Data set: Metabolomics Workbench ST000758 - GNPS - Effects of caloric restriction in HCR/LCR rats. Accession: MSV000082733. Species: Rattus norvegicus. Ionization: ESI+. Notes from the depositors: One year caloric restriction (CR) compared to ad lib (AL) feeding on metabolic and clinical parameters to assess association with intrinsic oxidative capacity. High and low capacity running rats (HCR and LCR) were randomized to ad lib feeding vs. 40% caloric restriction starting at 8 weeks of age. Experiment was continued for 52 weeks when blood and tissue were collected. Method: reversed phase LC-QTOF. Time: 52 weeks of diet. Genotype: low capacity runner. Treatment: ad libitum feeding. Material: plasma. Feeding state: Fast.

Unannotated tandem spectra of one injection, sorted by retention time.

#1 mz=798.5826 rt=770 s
50-100%: 391.2839 | 20-50%: 798.5861 | 5-20%: 279.1603, 167.0338, 149.0237

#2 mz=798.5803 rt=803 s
50-100%: 391.2846 | 20-50%: 798.5898 | 5-20%: 279.1591, 167.0331, 149.0231

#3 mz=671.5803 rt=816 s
50-100%: 671.5733, 369.3504 | 5-20%: 367.3358, 303.2341, 147.1164 | 0-5%: 611.2135

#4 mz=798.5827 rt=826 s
50-100%: 391.2836 | 20-50%: 798.5900 | 5-20%: 279.1599, 167.0338, 149.0236

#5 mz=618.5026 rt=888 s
50-100%: 618.5087 | 20-50%: 88.1134 | 5-20%: 413.2704, 228.2689 | 0-5%: 369.3501, 102.1289

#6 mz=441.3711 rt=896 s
50-100%: 441.3735 | 20-50%: 88.1130 | 5-20%: 424.3311, 424.2526, 383.3138, 380.9632, 380.9412, 364.1935, 321.2140, 102.1313, 59.0631 | 0-5%: 383.3019, 339.0081, 336.9687, 298.9520, 261.0276, 260.9615

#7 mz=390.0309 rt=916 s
50-100%: 373.3115, 355.2851, 355.2502 | 20-50%: 355.2088, 355.0718, 223.0642, 149.0456, 88.1143 | 5-20%: 373.2514, 373.0789, 349.0592, 329.8962, 294.9049, 271.9399, 263.2401, 263.2318, 245.2275, 200.0609, 199.0616, 181.0179, 117.0723, 102.1292

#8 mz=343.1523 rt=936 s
50-100%: 240.2335, 163.0758 | 20-50%: 326.3090 | 5-20%: 282.9752, 264.9618, 261.1108, 238.9744, 199.0268, 196.9269, 181.0145, 105.0344, 102.1267, 88.1134, 80.9498

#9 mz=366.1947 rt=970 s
50-100%: 279.0935, 88.1135 | 5-20%: 201.0470 | 0-5%: 349.2916, 349.2617, 331.2594, 295.2268

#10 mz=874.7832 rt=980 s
50-100%: 874.7817 | 20-50%: 601.5130, 575.5022 | 5-20%: 787.5902, 577.5166 | 0-5%: 814.5102

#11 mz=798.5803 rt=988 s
50-100%: 391.2839 | 5-20%: 798.5885, 279.1575, 167.0342, 149.0237 | 0-5%: 408.3095

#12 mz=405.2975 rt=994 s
50-100%: 149.0244 | 20-50%: 388.3571, 360.9956, 256.9783 | 5-20%: 388.3225, 387.3262, 370.3086, 345.9747, 344.9019, 327.9550, 323.1263, 303.0182, 302.9501, 300.9299, 285.0172, 284.9276, 259.0369, 257.0364, 241.0238, 214.2494, 88.1152 | 0-5%: 284.9617

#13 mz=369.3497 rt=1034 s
50-100%: 369.3503, 266.9792 | 20-50%: 164.9541 | 5-20%: 192.9609, 182.9642, 161.1333, 147.1161 | 0-5%: 352.2396, 135.1173

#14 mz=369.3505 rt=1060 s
50-100%: 369.3513, 266.9797 | 20-50%: 164.9544 | 5-20%: 192.9600, 182.9646, 161.1322 | 0-5%: 327.0902

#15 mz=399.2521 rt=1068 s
50-100%: 399.2502, 338.9682, 256.9639 | 20-50%: 381.3164, 299.1610, 278.8542 | 5-20%: 382.3685, 356.9828, 278.9478, 274.9758, 199.0739, 198.8950, 180.9784, 173.0961, 88.1137 | 0-5%: 382.3786, 296.8633, 234.9043, 214.9553, 174.9394

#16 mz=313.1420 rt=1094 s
50-100%: 149.0229, 91.0559 | 20-50%: 313.1398, 205.0870 | 5-20%: 296.1961, 295.2249, 239.0631

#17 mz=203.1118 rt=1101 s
50-100%: 143.0554, 101.0090, 82.9990 | 20-50%: 161.0668, 119.0187 | 5-20%: 186.1128, 185.0832, 161.9692, 161.0317, 143.0335, 143.0202, 119.0483, 111.0058

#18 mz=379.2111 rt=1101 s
50-100%: 214.9551 | 20-50%: 258.9581, 256.9627, 232.9641, 149.0251 | 5-20%: 319.1512, 318.9953, 276.9756, 275.0154, 257.0010, 196.9439, 172.9441 | 0-5%: 214.9903, 154.9379

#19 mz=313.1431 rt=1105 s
50-100%: 149.0237, 91.0558 | 20-50%: 313.1418, 295.2219, 205.0890 | 5-20%: 277.2159, 234.8883, 167.0496, 91.0690 | 0-5%: 81.0792

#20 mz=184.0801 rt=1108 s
50-100%: 124.0255, 101.0093, 82.9995 | 20-50%: 184.0813, 143.0537, 143.0187 | 5-20%: 167.0805, 161.0707, 161.0619, 142.0361, 125.1116, 111.0052, 55.0635 | 0-5%: 167.1024, 167.0404, 149.0579, 119.0266, 119.0170, 84.0828

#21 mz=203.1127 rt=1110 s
50-100%: 101.0089, 82.9993 | 20-50%: 161.0651, 143.0555, 143.0206, 119.0187 | 5-20%: 203.1118, 161.9681, 161.0304, 111.0043 | 0-5%: 185.0444

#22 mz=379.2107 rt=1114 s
50-100%: 214.9545 | 20-50%: 258.9561, 256.9661, 232.9666 | 5-20%: 319.0007, 276.9569, 275.0246, 274.9747, 257.9689, 257.0009, 172.9429, 154.9329, 149.0240 | 0-5%: 337.0069, 319.1509, 275.0056, 196.9433

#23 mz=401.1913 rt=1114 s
50-100%: 401.1925 | 5-20%: 296.9553, 278.9553, 234.9359, 214.9584 | 0-5%: 383.3215, 356.9975, 356.8441, 341.0986, 338.9724, 314.9750, 301.1467, 301.1306, 297.0168, 296.9813, 289.0679, 260.9641, 254.9447, 236.9293, 172.9416, 88.1116, 57.0783

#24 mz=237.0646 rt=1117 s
50-100%: 158.9964, 98.9762 | 20-50%: 159.0328 | 5-20%: 219.0535, 219.0172, 195.0358, 177.0434, 177.0072, 116.9858, 116.9680 | 0-5%: 219.0904

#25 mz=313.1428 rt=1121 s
50-100%: 149.0238, 91.0555 | 20-50%: 313.1391, 205.0861 | 5-20%: 296.2124, 295.2295, 277.2163

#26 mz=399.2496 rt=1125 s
50-100%: 399.2477 | 20-50%: 338.9683, 299.1589, 256.9643 | 5-20%: 382.2085, 381.3130, 356.9784, 319.0007, 276.9546, 274.9761, 234.9935, 214.9543, 199.0734, 173.0966 | 0-5%: 354.9178, 296.9570, 234.9609, 234.9206, 216.9476, 175.1092, 173.0459, 101.0981
